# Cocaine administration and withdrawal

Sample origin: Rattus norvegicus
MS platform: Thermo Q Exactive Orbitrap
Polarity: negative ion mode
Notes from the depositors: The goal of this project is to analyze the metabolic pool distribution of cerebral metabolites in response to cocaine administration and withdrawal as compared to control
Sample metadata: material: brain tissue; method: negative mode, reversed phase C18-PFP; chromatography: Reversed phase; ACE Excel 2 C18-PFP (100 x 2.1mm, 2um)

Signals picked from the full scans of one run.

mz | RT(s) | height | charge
978.6 | 40 | 2.9e4 | 1
201.0 | 40 | 2.8e4 | -
310.1 | 40 | 2.8e4 | -
648.8 | 40 | 2.6e4 | -
656.1 | 40 | 2.6e4 | -
950.0 | 40 | 2.6e4 | -
587.9 | 40 | 2.5e4 | -
589.8 | 40 | 2.5e4 | -
915.1 | 40 | 2.4e4 | -
409.9 | 40 | 2.3e4 | -
423.1 | 40 | 2.3e4 | -
469.1 | 40 | 2.3e4 | -
321.0 | 40 | 2.2e4 | -
434.9 | 40 | 2.1e4 | -
544.0 | 40 | 2.1e4 | -
845.7 | 40 | 2.1e4 | -
545.1 | 40 | 2.0e4 | -
751.7 | 40 | 2.0e4 | -
464.9 | 40 | 2.0e4 | -
968.6 | 40 | 2.0e4 | -
461.0 | 40 | 1.9e4 | -
632.9 | 40 | 1.9e4 | -
958.0 | 40 | 1.9e4 | 1
852.1 | 40 | 1.9e4 | -
473.9 | 40 | 1.8e4 | -
479.1 | 40 | 1.8e4 | -
603.0 | 40 | 1.8e4 | -
769.0 | 40 | 1.8e4 | -
946.9 | 40 | 1.7e4 | -
423.9 | 40 | 1.7e4 | -
667.9 | 40 | 1.7e4 | -
317.1 | 40 | 1.7e4 | -
253.9 | 40 | 1.6e4 | -
529.9 | 40 | 1.5e4 | -
799.0 | 40 | 1.4e4 | -
454.3 | 40 | 1.4e4 | -
912.1 | 40 | 1.3e4 | -
386.0 | 40 | 1.0e4 | -
268.1 | 40 | 3.7e4 | -
270.0 | 40 | 3.2e4 | -
